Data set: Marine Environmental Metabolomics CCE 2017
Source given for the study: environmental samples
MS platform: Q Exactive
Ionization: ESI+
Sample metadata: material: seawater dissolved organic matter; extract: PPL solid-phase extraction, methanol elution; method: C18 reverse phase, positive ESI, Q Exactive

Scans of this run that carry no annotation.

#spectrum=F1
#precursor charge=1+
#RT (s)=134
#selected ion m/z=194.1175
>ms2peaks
	107.0492 : 278
	135.0441 : 3958
	148.1122 : 313
	149.0593 : 120
	166.0861 : 261
	170.9734 : 144
	176.0707 : 190
	176.1070 : 1401
	194.1179 : 10000

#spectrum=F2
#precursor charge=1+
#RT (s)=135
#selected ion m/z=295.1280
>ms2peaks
	105.0701 : 307
	124.0756 : 341
	135.0809 : 318
	145.1013 : 314
	147.0803 : 381
	157.1018 : 317
	159.0813 : 193
	161.0601 : 300
	161.0958 : 619
	162.0917 : 302
	163.0757 : 186
	175.0757 : 366
	177.0907 : 297
	188.1073 : 357
	189.0913 : 390
	189.1276 : 283
	195.0779 : 369
	203.0704 : 442
	203.1071 : 383
	206.1180 : 289
	213.0912 : 302
	231.0655 : 183
	231.1128 : 1146
	231.1371 : 215
	232.0963 : 571
	233.1293 : 881
	235.1084 : 325
	249.1227 : 1194
	250.1078 : 400
	251.1389 : 416
	259.1068 : 671
	277.0816 : 459
	277.1185 : 4204
	277.1529 : 580
	278.1021 : 592
	295.1292 : 10000

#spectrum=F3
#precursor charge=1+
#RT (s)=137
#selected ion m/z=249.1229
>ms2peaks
	145.1014 : 174
	147.0806 : 210
	157.1015 : 183
	176.1071 : 225
	188.1434 : 187
	203.0684 : 132
	203.1196 : 696
	204.1021 : 212
	204.1225 : 165
	205.1334 : 350
	214.1227 : 282
	221.1287 : 320
	231.0399 : 221
	231.0807 : 299
	231.1130 : 3821
	231.1495 : 5059
	232.0967 : 170
	249.1239 : 10000

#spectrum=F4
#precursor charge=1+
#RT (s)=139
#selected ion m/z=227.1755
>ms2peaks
	79.0544 : 231
	81.0700 : 54
	93.0698 : 62
	95.0492 : 62
	96.0808 : 2087
	97.0648 : 128
	109.0646 : 127
	113.1075 : 386
	114.0915 : 1488
	115.0755 : 124
	121.0648 : 136
	124.0760 : 75
	135.0807 : 128
	137.0600 : 54
	138.0916 : 70
	139.0754 : 56
	149.0964 : 66
	153.0545 : 53
	163.0756 : 71
	167.0699 : 157
	181.0853 : 117
	181.1000 : 66
	182.0809 : 63
	191.0688 : 53
	209.0775 : 55
	209.0962 : 76
	209.1296 : 195
	209.1651 : 2234
	210.1137 : 68
	227.1757 : 10000

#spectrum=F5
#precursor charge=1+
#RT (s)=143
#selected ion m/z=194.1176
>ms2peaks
	107.0493 : 235
	135.0441 : 4285
	148.0751 : 206
	148.1122 : 202
	149.0597 : 200
	162.0915 : 194
	166.0862 : 174
	166.1230 : 124
	170.9732 : 135
	176.0702 : 270
	176.1067 : 837
	194.1178 : 10000

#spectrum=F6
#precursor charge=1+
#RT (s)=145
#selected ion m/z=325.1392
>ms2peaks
	95.0493 : 545
	119.0854 : 504
	124.0759 : 706
	145.1015 : 542
	147.0808 : 493
	161.0962 : 502
	173.0956 : 887
	187.0757 : 541
	189.0914 : 576
	191.1068 : 538
	201.0908 : 522
	205.0847 : 615
	215.0703 : 527
	215.1074 : 584
	218.1181 : 519
	221.1302 : 679
	233.0810 : 453
	233.1184 : 455
	235.1438 : 557
	237.0870 : 591
	243.1026 : 593
	244.0976 : 515
	261.0771 : 478
	261.1220 : 906
	262.1071 : 1035
	263.1393 : 475
	265.1172 : 586
	279.0894 : 581
	279.1338 : 2136
	280.1161 : 704
	289.1153 : 1425
	290.1030 : 584
	307.0899 : 1262
	307.1281 : 4861
	308.1112 : 1277
	325.1400 : 10000

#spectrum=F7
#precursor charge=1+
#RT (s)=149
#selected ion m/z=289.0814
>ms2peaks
	137.1069 : 380
	155.1179 : 2063
	163.0868 : 230
	181.0976 : 355
	183.1497 : 203
	184.0757 : 873
	188.0706 : 201
	213.1233 : 181
	227.0818 : 1699
	231.0850 : 360
	243.1113 : 214
	245.0930 : 269
	271.0711 : 8794
	289.0833 : 10000

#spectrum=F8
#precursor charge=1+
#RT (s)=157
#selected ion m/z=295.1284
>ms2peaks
	86.0966 : 3046
	109.0648 : 464
	110.0606 : 410
	119.0856 : 532
	124.0757 : 709
	133.1015 : 409
	136.0759 : 447
	145.1011 : 393
	147.0806 : 427
	161.0961 : 561
	166.0864 : 535
	175.0756 : 459
	182.0814 : 454
	185.0961 : 458
	187.0753 : 405
	188.1075 : 431
	189.0907 : 743
	190.0862 : 404
	203.0702 : 416
	203.1067 : 571
	204.1022 : 508
	217.0864 : 448
	231.0999 : 474
	231.1140 : 569
	232.0967 : 548
	233.0920 : 429
	234.1133 : 479
	235.1079 : 436
	249.1230 : 2103
	250.1061 : 818
	259.1052 : 462
	277.0807 : 758
	277.1178 : 4619
	277.1531 : 1137
	278.1023 : 1071
	295.1291 : 10000

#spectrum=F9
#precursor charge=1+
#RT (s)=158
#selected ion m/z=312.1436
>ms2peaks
	95.0855 : 796
	123.0809 : 1169
	124.0760 : 810
	133.1014 : 989
	152.0707 : 1468
	177.0915 : 882
	187.1122 : 823
	190.1222 : 783
	192.1024 : 1083
	198.0398 : 839
	202.0870 : 817
	202.1223 : 2751
	203.1073 : 1094
	204.1032 : 807
	206.0815 : 938
	220.0976 : 1717
	220.1326 : 1919
	230.1173 : 1684
	232.0965 : 1343
	234.1127 : 795
	238.1077 : 938
	248.0919 : 2653
	248.1283 : 6904
	250.1078 : 882
	252.0878 : 889
	252.1239 : 852
	266.1030 : 2451
	266.1390 : 5439
	267.1344 : 1352
	276.0862 : 2123
	276.1220 : 2638
	294.0975 : 4472
	294.1340 : 6507
	294.1702 : 1832
	295.1303 : 1176
	312.1467 : 10000

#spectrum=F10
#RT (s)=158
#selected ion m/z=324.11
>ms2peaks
	124.0759 : 910
	147.0802 : 436
	161.0956 : 451
	166.0866 : 483
	168.0656 : 412
	174.0924 : 438
	188.1075 : 417
	189.0915 : 463
	190.0871 : 1326
	192.0656 : 419
	192.1026 : 860
	206.1176 : 426
	216.1036 : 833
	218.0809 : 1859
	232.0962 : 1501
	234.1122 : 814
	244.1338 : 431
	246.0766 : 416
	246.1124 : 749
	260.0902 : 2054
	260.1277 : 1641
	261.1214 : 1073
	262.1051 : 1406
	264.0869 : 934
	278.1033 : 3309
	278.1418 : 1271
	279.1325 : 1424
	288.0862 : 1720
	288.1237 : 1296
	296.1129 : 416
	306.0615 : 609
	306.0974 : 10000
	306.1361 : 4393
	306.1704 : 1484
	307.1292 : 2122
	324.1082 : 9443

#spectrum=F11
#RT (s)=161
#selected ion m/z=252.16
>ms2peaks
	104.1070 : 102
	121.1011 : 90
	135.0811 : 66
	140.0708 : 266
	141.0740 : 189
	144.0660 : 95
	150.0914 : 69
	152.0712 : 71
	160.1117 : 75
	162.0911 : 99
	162.1279 : 80
	164.0708 : 90
	166.0863 : 73
	178.0859 : 138
	180.1022 : 80
	188.1069 : 982
	190.0860 : 365
	190.1228 : 655
	192.0653 : 69
	192.1012 : 88
	194.1549 : 66
	206.0806 : 367
	206.1168 : 445
	207.1142 : 92
	208.1328 : 76
	216.0666 : 80
	216.1025 : 823
	220.0985 : 68
	224.0927 : 94
	234.0765 : 1180
	234.1122 : 2600
	234.1317 : 431
	234.1506 : 232
	234.1849 : 88
	235.1122 : 181
	252.1598 : 10000

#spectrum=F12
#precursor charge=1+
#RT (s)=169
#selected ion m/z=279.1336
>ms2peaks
	93.0700 : 206
	95.0858 : 202
	119.0858 : 250
	124.0760 : 216
	131.0856 : 275
	133.1015 : 223
	137.0961 : 587
	143.0818 : 342
	145.1016 : 392
	147.0808 : 246
	161.0961 : 208
	162.0916 : 214
	173.0957 : 378
	175.0757 : 253
	177.0910 : 212
	187.0744 : 340
	187.1120 : 291
	188.1071 : 312
	190.1226 : 365
	191.1068 : 221
	215.0704 : 228
	216.1028 : 223
	217.1339 : 217
	218.1178 : 226
	233.0811 : 290
	233.1279 : 680
	234.1133 : 406
	235.1080 : 225
	235.1443 : 447
	243.1124 : 435
	247.1081 : 212
	261.0860 : 366
	261.1232 : 2749
	261.1598 : 492
	262.1062 : 476
	279.1349 : 10000

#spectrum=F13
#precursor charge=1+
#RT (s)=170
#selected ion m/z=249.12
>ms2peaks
	188.0934 : 349
	203.1198 : 727
	204.1015 : 235
	216.0898 : 756
	231.1131 : 10000
	231.1506 : 269
	249.1238 : 7183

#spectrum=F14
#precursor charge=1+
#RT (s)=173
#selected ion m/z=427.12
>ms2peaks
	83.0493 : 2491
	135.0808 : 2695
	189.0909 : 3115
	203.1063 : 3037
	213.0914 : 3362
	225.0913 : 2854
	227.1069 : 3384
	229.0860 : 2646
	239.1065 : 2423
	241.0869 : 3145
	243.0657 : 2710
	243.1019 : 3433
	255.1017 : 4492
	259.0972 : 3169
	271.0963 : 4448
	273.1114 : 3311
	275.0909 : 2778
	289.1072 : 3201
	299.0907 : 3865
	301.1074 : 3091
	303.1222 : 2627
	317.1017 : 5693
	327.0856 : 4937
	327.1233 : 3923
	335.1127 : 4680
	345.0974 : 10000
	345.1346 : 3665
	363.1071 : 6777
	363.1477 : 2759
	373.0915 : 2421
	373.1299 : 4033
	381.1157 : 4009
	391.0961 : 6787
	391.1509 : 4521
	409.1109 : 8467
	409.1627 : 3152

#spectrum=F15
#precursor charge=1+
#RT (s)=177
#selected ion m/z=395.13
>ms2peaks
	157.1014 : 1460
	159.0804 : 1491
	173.0963 : 1401
	185.0963 : 1463
	197.0966 : 1609
	213.0910 : 1406
	215.1070 : 1641
	225.0912 : 1796
	229.0863 : 1553
	239.1074 : 1956
	241.0859 : 1727
	241.1229 : 1701
	243.1004 : 2339
	257.0808 : 1791
	257.1160 : 2345
	267.1018 : 1875
	269.1170 : 2079
	271.0978 : 1911
	285.0768 : 1484
	285.1128 : 3021
	289.1093 : 1669
	295.0961 : 1822
	303.0873 : 1545
	303.1252 : 2044
	313.1076 : 3740
	313.1438 : 1640
	317.1075 : 1709
	331.0817 : 1887
	331.1212 : 5852
	335.1196 : 2393
	341.1021 : 1982
	349.1346 : 4332
	359.1160 : 4342
	377.0903 : 1867
	377.1310 : 10000
	377.1717 : 3408

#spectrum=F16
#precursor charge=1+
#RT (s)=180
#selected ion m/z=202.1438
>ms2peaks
	79.0545 : 1654
	81.0701 : 4749
	83.0494 : 319
	84.0446 : 388
	84.0809 : 648
	85.0285 : 734
	85.0649 : 629
	87.0443 : 1013
	91.0542 : 323
	93.0700 : 3840
	95.0856 : 2676
	97.0648 : 399
	100.0758 : 369
	105.0699 : 627
	107.0856 : 1700
	109.1013 : 1514
	121.0650 : 1100
	121.1012 : 9526
	123.1169 : 3545
	124.1123 : 622
	125.0598 : 1427
	127.1121 : 431
	128.0706 : 357
	131.0856 : 2156
	137.0962 : 1881
	138.1275 : 408
	139.1118 : 1090
	142.1229 : 754
	148.1122 : 3962
	149.0963 : 5605
	160.0162 : 634
	166.1228 : 6021
	167.1068 : 3074
	174.0914 : 632
	184.1333 : 5576
	202.1438 : 10000

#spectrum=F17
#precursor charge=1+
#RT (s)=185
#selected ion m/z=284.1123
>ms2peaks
	105.0697 : 206
	107.0855 : 1572
	119.0854 : 207
	121.1014 : 203
	124.0761 : 213
	131.0856 : 283
	133.0644 : 363
	151.0756 : 928
	164.1069 : 372
	170.0929 : 221
	174.0916 : 207
	175.0751 : 282
	176.1071 : 213
	177.0912 : 260
	192.1019 : 2389
	194.1175 : 302
	208.0974 : 224
	220.0611 : 297
	220.0968 : 1051
	224.0930 : 240
	224.1650 : 243
	238.1074 : 2347
	248.0556 : 212
	248.0918 : 404
	248.1302 : 264
	266.1022 : 10000
	266.1465 : 782
	266.1777 : 255
	284.1127 : 3623

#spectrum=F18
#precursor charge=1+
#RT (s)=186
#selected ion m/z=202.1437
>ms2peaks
	79.0543 : 1144
	81.0701 : 4060
	83.0494 : 414
	84.0445 : 488
	84.0809 : 265
	85.0649 : 535
	87.0442 : 629
	91.0544 : 260
	93.0700 : 3218
	95.0856 : 2133
	97.0647 : 266
	105.0699 : 579
	107.0857 : 1581
	109.1014 : 1348
	110.0597 : 504
	121.0647 : 715
	121.1013 : 9287
	123.1171 : 2803
	124.1122 : 548
	125.0596 : 1390
	127.1119 : 563
	131.0856 : 1614
	137.0963 : 1427
	139.1122 : 1173
	142.0862 : 453
	142.1228 : 684
	148.1123 : 3528
	149.0962 : 5181
	156.0809 : 266
	160.0163 : 465
	166.0502 : 434
	166.1228 : 5376
	167.1068 : 3584
	174.0915 : 3218
	184.1334 : 5142
	202.1438 : 10000

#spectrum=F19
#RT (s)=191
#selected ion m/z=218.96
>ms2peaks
	94.0527 : 371
	145.1014 : 162
	147.9580 : 227
	172.9534 : 682
	173.0953 : 188
	174.9689 : 1740
	176.9482 : 197
	200.9482 : 6416
	218.9590 : 10000

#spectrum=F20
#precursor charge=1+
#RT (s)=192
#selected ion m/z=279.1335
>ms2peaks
	105.0700 : 227
	145.1015 : 318
	147.0918 : 10000
	159.0811 : 221
	173.0963 : 314
	176.0946 : 294
	187.1118 : 223
	188.1080 : 421
	203.1185 : 821
	215.1045 : 204
	216.1022 : 475
	218.1182 : 236
	233.0818 : 214
	233.1288 : 329
	234.1124 : 449
	235.1085 : 294
	247.0717 : 245
	247.1079 : 2131
	261.1228 : 818
	261.1600 : 235
	262.1073 : 549
	279.1336 : 4082

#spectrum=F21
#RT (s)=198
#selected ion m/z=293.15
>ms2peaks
	124.0760 : 440
	131.0857 : 248
	136.0758 : 496
	138.0550 : 612
	138.0914 : 844
	145.1012 : 244
	150.0915 : 726
	157.1014 : 269
	159.0803 : 302
	159.1169 : 530
	162.0914 : 366
	173.0961 : 335
	175.1119 : 241
	187.1113 : 425
	201.0894 : 318
	202.0867 : 289
	202.1228 : 266
	203.1046 : 342
	206.1180 : 243
	229.0869 : 324
	230.1187 : 431
	233.1308 : 931
	234.1125 : 361
	247.0983 : 352
	247.1472 : 612
	248.1276 : 437
	249.1238 : 260
	249.1597 : 317
	257.1254 : 316
	258.1124 : 1266
	261.1243 : 291
	275.1016 : 710
	275.1389 : 3376
	275.1726 : 251
	276.1227 : 1455
	293.1499 : 10000

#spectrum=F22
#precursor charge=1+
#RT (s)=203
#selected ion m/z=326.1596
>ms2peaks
	82.0652 : 229
	88.0394 : 1976
	94.0652 : 880
	95.0856 : 1122
	102.0551 : 291
	108.0810 : 202
	119.0856 : 291
	126.0551 : 517
	140.0707 : 903
	145.1014 : 246
	148.1121 : 200
	152.0702 : 192
	161.0964 : 242
	166.0864 : 482
	173.0963 : 211
	186.0762 : 611
	188.1069 : 214
	191.1069 : 363
	212.0921 : 438
	216.1387 : 670
	234.1130 : 252
	234.1488 : 779
	244.1324 : 245
	262.1090 : 266
	262.1436 : 560
	280.1542 : 9526
	290.1028 : 213
	290.1393 : 224
	308.1125 : 510
	308.1490 : 894
	326.1600 : 10000

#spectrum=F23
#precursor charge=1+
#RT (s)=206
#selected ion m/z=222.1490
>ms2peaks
	79.0544 : 215
	80.0498 : 224
	81.0700 : 117
	82.0653 : 179
	91.0542 : 118
	94.0653 : 128
	96.0807 : 115
	97.0284 : 121
	99.0441 : 574
	105.0702 : 140
	106.0652 : 513
	107.0857 : 182
	108.0443 : 161
	108.0808 : 1494
	110.0965 : 218
	122.0965 : 764
	123.0807 : 131
	124.1120 : 232
	132.0811 : 144
	133.0649 : 169
	150.0915 : 2891
	151.1115 : 118
	152.1068 : 142
	159.1170 : 118
	161.0961 : 123
	176.0700 : 164
	176.1068 : 368
	176.1430 : 241
	177.1273 : 118
	179.1067 : 627
	194.1165 : 141
	194.1539 : 632
	204.1008 : 272
	204.1384 : 1058
	205.1225 : 291
	222.1490 : 10000

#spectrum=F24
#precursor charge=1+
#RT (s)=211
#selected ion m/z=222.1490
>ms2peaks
	79.0545 : 258
	80.0497 : 245
	81.0701 : 103
	82.0653 : 186
	91.0543 : 132
	94.0652 : 118
	97.0284 : 191
	99.0441 : 680
	105.0700 : 195
	106.0652 : 530
	107.0491 : 125
	107.0855 : 177
	108.0446 : 153
	108.0808 : 1570
	110.0966 : 252
	122.0965 : 806
	123.0806 : 110
	124.1122 : 207
	132.0810 : 150
	133.0650 : 206
	137.0962 : 190
	150.0915 : 3074
	151.1118 : 116
	159.1171 : 112
	161.0962 : 169
	176.1058 : 127
	176.1434 : 247
	177.1274 : 129
	179.1068 : 707
	187.1115 : 115
	194.1177 : 139
	194.1541 : 678
	204.1017 : 151
	204.1385 : 884
	205.1222 : 347
	222.1492 : 10000

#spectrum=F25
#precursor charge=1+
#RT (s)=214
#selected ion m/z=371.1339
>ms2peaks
	107.0853 : 3157
	145.1012 : 3105
	159.0811 : 3867
	161.0965 : 4102
	171.1166 : 3440
	173.0958 : 5347
	175.1112 : 3079
	177.0905 : 3096
	187.0761 : 3240
	187.1113 : 3298
	189.0913 : 5005
	191.1062 : 3315
	199.1118 : 3337
	201.0915 : 4219
	203.1068 : 3918
	205.0858 : 4707
	215.1071 : 6235
	217.0862 : 3486
	217.1218 : 3298
	219.1006 : 4534
	229.0867 : 4404
	233.1168 : 3289
	243.1006 : 6235
	245.1172 : 3979
	247.0955 : 4788
	261.1120 : 7285
	271.0963 : 4316
	289.1068 : 10000
	289.1428 : 3191
	293.1021 : 3984
	307.1171 : 9678
	317.1015 : 6191
	325.1300 : 3735
	335.1132 : 8882
	335.1493 : 3491
	353.1211 : 8228

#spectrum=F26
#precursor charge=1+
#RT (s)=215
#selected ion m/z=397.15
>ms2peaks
	157.1015 : 3064
	173.0961 : 3713
	185.0961 : 3064
	189.0916 : 3376
	199.1121 : 3535
	203.1069 : 3608
	213.0915 : 2854
	215.1069 : 4473
	227.1070 : 4604
	229.1226 : 2913
	241.0859 : 3110
	241.1225 : 4333
	243.1016 : 3354
	243.1379 : 3164
	245.1178 : 3403
	255.1017 : 3416
	259.0965 : 3904
	269.1171 : 5107
	271.1323 : 3926
	273.1123 : 4456
	287.0916 : 3828
	287.1275 : 8320
	291.1238 : 2908
	297.1119 : 4136
	305.1021 : 3328
	315.0860 : 4067
	315.1229 : 10000
	333.0968 : 5190
	333.1342 : 9351
	343.1180 : 5625
	351.1070 : 4084
	351.1438 : 3528
	361.1300 : 9204
	379.1044 : 5547
	379.1462 : 8931
	397.1519 : 7769

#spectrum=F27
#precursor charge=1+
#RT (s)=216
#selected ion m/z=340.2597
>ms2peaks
	96.0808 : 2195
	113.1074 : 1034
	114.0915 : 2167
	209.1651 : 5229
	226.1917 : 539
	227.1758 : 2268
	234.1141 : 206
	258.1163 : 205
	272.1491 : 275
	276.0885 : 269
	276.1247 : 452
	294.1347 : 369
	304.0845 : 216
	304.1188 : 490
	322.0923 : 492
	322.1294 : 1134
	322.1660 : 424
	322.2488 : 10000
	323.1522 : 212
	340.2594 : 9258

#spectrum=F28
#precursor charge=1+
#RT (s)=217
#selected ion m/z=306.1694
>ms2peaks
	86.0602 : 56
	91.0544 : 52
	96.0809 : 906
	119.0858 : 158
	124.0756 : 59
	143.0860 : 90
	145.1013 : 58
	173.0596 : 169
	177.0908 : 96
	191.0707 : 171
	202.1225 : 52
	205.0858 : 334
	214.0864 : 190
	225.1118 : 56
	228.1044 : 94
	228.1384 : 693
	232.1333 : 98
	242.0823 : 54
	242.1194 : 152
	246.1502 : 63
	253.1064 : 119
	256.1335 : 803
	260.0943 : 151
	260.1277 : 187
	260.1648 : 413
	262.1808 : 98
	270.1505 : 126
	271.1178 : 137
	274.0347 : 120
	274.1437 : 1566
	288.0546 : 57
	288.0881 : 214
	288.1245 : 386
	288.1595 : 1564
	288.1951 : 138
	306.1697 : 10000

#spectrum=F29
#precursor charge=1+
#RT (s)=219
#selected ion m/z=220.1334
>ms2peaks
	91.0542 : 216
	117.0700 : 926
	128.0709 : 510
	143.0856 : 490
	160.1123 : 9907
	202.1229 : 399
	220.1336 : 10000

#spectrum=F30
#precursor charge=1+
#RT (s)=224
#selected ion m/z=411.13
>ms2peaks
	189.0911 : 3086
	201.0912 : 3289
	213.0914 : 4004
	215.1069 : 3650
	227.1061 : 3811
	229.1230 : 3774
	231.1016 : 3911
	239.1094 : 3259
	241.1224 : 4150
	243.1008 : 3550
	245.1166 : 3123
	255.1018 : 4243
	257.1166 : 4575
	259.0954 : 3867
	269.1174 : 3193
	273.1126 : 5342
	283.0970 : 4065
	283.1299 : 4651
	285.1120 : 3213
	287.0917 : 3784
	287.1277 : 4636
	301.1071 : 7524
	301.1436 : 5156
	303.1230 : 3333
	311.1272 : 4397
	319.1183 : 4319
	329.1022 : 7041
	329.1391 : 7959
	347.1140 : 8276
	347.1516 : 4407
	357.1339 : 4387
	365.1226 : 5562
	375.1081 : 7734
	375.1477 : 7500
	393.1132 : 10000
	393.1604 : 6304

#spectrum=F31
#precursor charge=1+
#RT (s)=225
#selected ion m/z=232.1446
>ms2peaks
	89.0712 : 470
	144.0810 : 10000
	161.1076 : 312
	185.1075 : 434
	203.1180 : 389
	215.1184 : 413
	232.1445 : 2681

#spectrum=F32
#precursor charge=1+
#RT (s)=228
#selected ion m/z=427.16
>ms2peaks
	109.0650 : 3428
	159.0807 : 3826
	161.0960 : 4080
	173.0965 : 3853
	187.1120 : 3442
	189.0913 : 4077
	199.1121 : 3596
	201.0909 : 4092
	203.1075 : 4558
	215.1074 : 4302
	227.1074 : 3613
	229.0865 : 3430
	229.1222 : 4033
	231.1021 : 3569
	253.1228 : 3364
	257.1169 : 5225
	271.0981 : 4543
	271.1334 : 3931
	281.1168 : 3721
	285.1124 : 5396
	289.1065 : 4087
	299.1276 : 8062
	303.1231 : 5527
	317.1019 : 4260
	317.1385 : 6709
	327.1229 : 7866
	331.1197 : 3513
	345.0974 : 6289
	345.1344 : 9277
	363.1043 : 8237
	363.1487 : 8643
	373.1284 : 8657
	391.1015 : 3882
	391.1424 : 10000
	409.1103 : 3845
	409.1557 : 7959

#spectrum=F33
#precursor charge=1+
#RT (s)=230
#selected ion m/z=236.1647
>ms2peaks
	95.0856 : 96
	96.0807 : 136
	105.0699 : 124
	114.0916 : 339
	119.0856 : 453
	140.1069 : 81
	152.1068 : 149
	173.1322 : 82
	176.1068 : 84
	176.1434 : 83
	190.0858 : 177
	190.1224 : 236
	190.1592 : 107
	194.1544 : 79
	204.1020 : 372
	208.1697 : 93
	218.0815 : 248
	218.1202 : 290
	218.1544 : 2008
	236.1649 : 10000

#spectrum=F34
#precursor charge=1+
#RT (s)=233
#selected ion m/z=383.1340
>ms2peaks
	157.1011 : 3364
	171.1167 : 2795
	173.0965 : 3020
	185.0968 : 3171
	187.1118 : 3315
	189.0915 : 3450
	199.1120 : 3259
	201.0911 : 3152
	203.1072 : 3228
	213.0920 : 3076
	215.1073 : 4431
	217.1225 : 3191
	227.1071 : 4690
	229.1229 : 4434
	231.1019 : 4888
	241.1232 : 2913
	245.1175 : 5425
	255.1023 : 3928
	255.1381 : 3235
	257.1172 : 3433
	259.0958 : 4692
	273.1124 : 6509
	277.1073 : 3284
	283.1008 : 2854
	291.1231 : 5059
	301.1070 : 8281
	301.1429 : 4893
	319.1183 : 10000
	319.1548 : 3203
	329.1018 : 3811
	329.1390 : 3538
	337.1287 : 5898
	347.1137 : 8535
	347.1510 : 5122
	365.1203 : 8203
	365.1629 : 3760

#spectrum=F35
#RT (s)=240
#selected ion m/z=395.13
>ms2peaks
	109.0649 : 2351
	157.1016 : 2139
	171.1166 : 2126
	199.1116 : 2476
	201.0910 : 2185
	211.1480 : 2720
	213.0915 : 2000
	215.1065 : 2651
	225.1286 : 2103
	227.1075 : 2830
	229.1221 : 2328
	239.1075 : 2135
	241.1225 : 2590
	243.1012 : 2539
	257.1175 : 3618
	267.1373 : 2357
	269.1175 : 2268
	271.1007 : 2092
	271.1299 : 2322
	285.1122 : 4639
	285.1483 : 2286
	287.1284 : 1943
	289.1075 : 2059
	295.1325 : 1960
	303.1230 : 4226
	313.1068 : 4231
	313.1437 : 3965
	331.1181 : 6396
	331.1546 : 3516
	341.1396 : 2444
	349.1276 : 4250
	359.1138 : 4766
	359.1508 : 3779
	377.1260 : 6328
	377.1641 : 5142
	395.1351 : 10000

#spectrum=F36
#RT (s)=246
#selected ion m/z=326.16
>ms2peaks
	80.0497 : 1949
	88.0394 : 636
	95.0856 : 1576
	119.0857 : 819
	133.1013 : 1344
	140.0707 : 1544
	145.1013 : 665
	147.1168 : 721
	157.1013 : 485
	161.0963 : 1504
	166.0863 : 1377
	174.1277 : 497
	175.1120 : 1705
	177.0915 : 488
	179.1067 : 349
	202.1227 : 1398
	203.1067 : 1161
	205.1225 : 905
	206.1174 : 434
	207.1383 : 1865
	212.0920 : 471
	220.1331 : 892
	230.1176 : 576
	234.1488 : 927
	248.1280 : 967
	262.1094 : 543
	262.1436 : 1426
	266.1027 : 435
	280.1199 : 688
	280.1541 : 10000
	290.1036 : 475
	294.1329 : 352
	308.1133 : 1458
	308.1497 : 947
	309.1344 : 400
	326.1604 : 8984

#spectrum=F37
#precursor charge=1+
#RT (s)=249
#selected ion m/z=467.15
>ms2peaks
	83.0493 : 2015
	123.0808 : 2087
	151.0756 : 1744
	161.0962 : 1879
	163.0759 : 2118
	167.0704 : 1862
	177.0910 : 1919
	201.0911 : 1936
	223.1123 : 2507
	243.1019 : 1694
	253.1223 : 1658
	257.1180 : 1659
	295.1333 : 1951
	297.1122 : 1991
	299.1291 : 1854
	311.1277 : 2688
	313.1436 : 2507
	325.1068 : 2390
	329.1396 : 1799
	339.1226 : 3289
	357.1334 : 3181
	367.1176 : 1985
	367.1544 : 2649
	375.1455 : 1809
	385.1254 : 4885
	385.1683 : 2354
	403.1376 : 4866
	413.1225 : 1865
	413.1621 : 2352
	421.1492 : 2847
	431.1335 : 3115
	431.1852 : 2717
	447.3477 : 2725
	449.1392 : 5586
	449.1956 : 2517
	467.1495 : 10000

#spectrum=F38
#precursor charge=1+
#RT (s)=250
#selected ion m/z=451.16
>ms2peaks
	95.0493 : 1705
	109.0650 : 2272
	137.0597 : 1693
	185.0967 : 1665
	189.0914 : 1632
	199.1121 : 1893
	209.1332 : 1633
	225.1277 : 1954
	241.1227 : 1825
	253.1226 : 2177
	257.1181 : 1660
	281.1179 : 2617
	283.1325 : 2189
	295.1319 : 1998
	297.1488 : 1653
	299.1277 : 2581
	313.1064 : 1964
	313.1435 : 2244
	323.1274 : 2350
	325.1441 : 1886
	327.1236 : 2571
	341.1389 : 3530
	359.1507 : 3176
	363.1922 : 3496
	369.1342 : 4500
	369.1719 : 2153
	373.1314 : 1632
	387.1446 : 4631
	397.1266 : 1682
	397.1658 : 1798
	405.1596 : 3601
	415.1360 : 4287
	415.1828 : 1938
	433.1492 : 7676
	447.3463 : 2603
	451.1603 : 10000

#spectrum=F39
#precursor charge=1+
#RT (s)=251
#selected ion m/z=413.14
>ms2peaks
	161.0963 : 3149
	171.1171 : 3196
	173.0959 : 3462
	185.0959 : 3523
	187.1125 : 3430
	189.0910 : 3308
	203.1066 : 3477
	215.1074 : 5083
	217.1225 : 3164
	227.1073 : 4453
	229.1226 : 3228
	231.1012 : 3611
	241.1223 : 3418
	243.1018 : 3167
	257.1175 : 5405
	259.1328 : 3862
	261.1115 : 3975
	275.1271 : 3445
	285.1120 : 6387
	285.1480 : 3406
	287.1277 : 4546
	289.1073 : 4092
	303.1225 : 6987
	313.1066 : 5078
	313.1440 : 3303
	321.1337 : 3723
	331.1172 : 9526
	331.1542 : 6821
	349.1288 : 10000
	349.1660 : 3142
	359.1136 : 3726
	359.1508 : 4792
	367.1384 : 4829
	377.1190 : 8745
	377.1694 : 4133
	395.1284 : 8857

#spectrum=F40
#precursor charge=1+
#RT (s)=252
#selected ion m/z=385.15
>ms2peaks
	135.0807 : 3329
	145.1016 : 3208
	157.1013 : 2970
	161.0970 : 2962
	173.0961 : 3668
	175.1121 : 3091
	177.0910 : 3342
	187.1120 : 3709
	189.0919 : 3727
	201.0918 : 3927
	203.1077 : 3985
	205.0858 : 3018
	215.1071 : 5081
	219.1026 : 3362
	229.1226 : 3737
	231.1382 : 2952
	233.1164 : 3582
	243.1018 : 3248
	247.0952 : 3347
	257.1170 : 6116
	259.1325 : 4000
	261.1119 : 4980
	275.1277 : 7732
	279.1224 : 2924
	285.1122 : 4911
	289.1070 : 3086
	303.0859 : 3084
	303.1222 : 10000
	307.1170 : 2959
	321.0971 : 3144
	321.1337 : 9848
	331.1175 : 5322
	339.1467 : 3562
	349.1291 : 7980
	367.1386 : 9028
	368.1408 : 3289
